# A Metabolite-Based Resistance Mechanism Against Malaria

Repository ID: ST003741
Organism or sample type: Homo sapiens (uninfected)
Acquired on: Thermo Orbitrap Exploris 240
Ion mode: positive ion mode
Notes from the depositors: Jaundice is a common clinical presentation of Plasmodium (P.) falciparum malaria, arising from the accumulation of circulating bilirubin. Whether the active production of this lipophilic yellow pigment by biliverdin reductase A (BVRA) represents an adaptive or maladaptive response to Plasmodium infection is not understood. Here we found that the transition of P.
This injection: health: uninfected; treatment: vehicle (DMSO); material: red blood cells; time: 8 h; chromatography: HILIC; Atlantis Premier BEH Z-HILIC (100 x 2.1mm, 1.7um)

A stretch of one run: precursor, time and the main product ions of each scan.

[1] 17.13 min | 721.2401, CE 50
718.5355/1000
685.7783/646
569.0046/573

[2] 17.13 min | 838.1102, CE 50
151.0039/319
129.1020/353
120.0808/398
110.0714/1000

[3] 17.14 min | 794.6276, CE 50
345.7186/691
228.4335/946
110.0713/1000
86.0961/590

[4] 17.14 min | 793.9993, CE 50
433.2622/752
241.1079/779
228.4312/1000

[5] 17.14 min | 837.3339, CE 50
243.8139/254
131.0774/230
131.0127/225
129.1026/387
110.0714/1000

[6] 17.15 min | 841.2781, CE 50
831.4559/202
820.4828/348
775.4309/172
772.4236/401
768.4413/483
767.4406/1000
750.4255/192
749.4409/293
693.3809/211
656.3705/230
655.3638/370
654.3563/894
637.3271/186
620.8510/171
612.3832/173
554.3015/214
553.3105/342
546.2573/210
538.2269/265
536.2869/171
524.2467/215
467.1883/332
466.2751/238
445.2131/191

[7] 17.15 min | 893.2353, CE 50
820.4792/744
767.4374/1000
654.3548/850
637.3329/680
572.3312/439
553.3014/568
538.2350/444
467.1908/559

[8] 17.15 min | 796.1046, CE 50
793.8100/1000

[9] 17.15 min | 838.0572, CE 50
251.1889/360
236.7695/370
152.9695/299
129.1023/429
120.0808/365
110.0712/1000

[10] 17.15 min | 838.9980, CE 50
823.2928/164
360.8166/171
327.2216/155
129.1029/415
120.0814/392
110.0712/1000

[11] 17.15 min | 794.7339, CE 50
400.7809/951
114.9199/755
110.0711/1000
84.0802/813

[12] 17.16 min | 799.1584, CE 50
799.1668/651
767.4323/1000
655.3613/759
654.3571/827

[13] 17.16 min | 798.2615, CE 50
654.3597/841
457.2521/872
445.9034/1000

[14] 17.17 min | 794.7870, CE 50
592.6207/799
321.7308/764
321.6810/601
257.1745/610
245.1596/804
122.8688/673
119.8665/683
110.0710/1000
84.0811/758

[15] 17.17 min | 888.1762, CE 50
804.4586/204
630.8810/225
538.1597/218
447.1307/236
217.8773/219
164.1827/206
136.0749/247
129.1009/249
110.0707/1000

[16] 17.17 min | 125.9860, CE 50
108.0446/1000
84.9598/560
64.9924/554
40.9514/589

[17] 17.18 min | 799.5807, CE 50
639.3438/793
631.8603/807
577.3392/855
467.1907/1000

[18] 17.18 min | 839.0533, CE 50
343.7046/281
287.0876/270
164.1646/271
139.8886/254
136.0751/378
129.1027/460
120.0809/644
110.0714/1000
88.0386/254

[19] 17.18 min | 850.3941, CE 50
767.4351/1000
654.3599/954

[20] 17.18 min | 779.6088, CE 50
614.8741/1000

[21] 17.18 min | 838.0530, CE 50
774.7981/357
537.7383/327
493.7695/299
233.8316/345
230.9001/293
225.2264/379
110.0714/1000

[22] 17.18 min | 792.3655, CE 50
335.6013/1000
198.0924/929
133.1306/921

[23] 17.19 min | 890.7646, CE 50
867.5121/208
866.5062/463
820.4785/376
813.4325/277
780.4344/199
773.4248/197
772.9325/215
772.4301/250
768.4437/351
767.4416/914
749.4407/379
656.3688/197
655.3641/427
654.3569/1000
637.3375/382
554.2979/238
553.3086/564
546.2582/203
538.2285/302
524.2488/386
484.2872/211
476.2594/190
467.1880/252
466.2762/237
445.2107/230
441.1923/213
412.2203/204
400.1635/284

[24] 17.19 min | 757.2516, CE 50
750.4371/449
749.4374/412
655.3532/393
654.3613/1000
637.3295/483
636.8457/507
628.3287/363
621.3549/360
604.3135/335
553.3129/671
538.2245/339
467.1912/572
456.3040/322

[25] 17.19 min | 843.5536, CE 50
840.4520/530
767.4422/896
654.3620/1000
594.3099/558
459.9861/446
457.3780/447
400.1599/547

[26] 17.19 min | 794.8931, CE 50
330.9693/738
281.3347/797
110.0717/1000
95.0007/728

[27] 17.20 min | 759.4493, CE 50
727.3900/1000
630.4833/879

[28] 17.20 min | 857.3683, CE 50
854.0164/953
456.2983/1000

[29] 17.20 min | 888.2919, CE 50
617.7422/213
129.1020/304
122.0724/178
110.0709/1000

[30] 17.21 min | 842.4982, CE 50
820.4703/655
780.7968/599
750.1796/523
654.3633/1000
553.3104/699
422.2216/458

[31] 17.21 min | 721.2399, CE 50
654.3615/1000

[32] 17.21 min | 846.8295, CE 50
509.2964/1000

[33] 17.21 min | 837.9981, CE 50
479.4808/1000
432.0648/889

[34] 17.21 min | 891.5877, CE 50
889.5602/438
821.4790/295
768.4401/375
767.4474/768
749.4473/462
655.3602/352
654.3622/1000
637.3377/305
553.3113/335
497.2070/360
467.1849/285

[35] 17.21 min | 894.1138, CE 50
874.2952/601
767.4403/1000
553.3083/637

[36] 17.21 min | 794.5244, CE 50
412.6087/810
228.4269/1000
213.4625/780
110.7358/847
105.0420/817
84.0814/878

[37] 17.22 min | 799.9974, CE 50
654.3589/1000
630.3153/713

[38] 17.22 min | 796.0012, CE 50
680.4252/1000
529.4683/994

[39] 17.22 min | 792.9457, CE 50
249.9208/948
94.9833/955
84.0803/1000

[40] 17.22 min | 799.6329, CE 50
767.4360/711
654.3558/1000
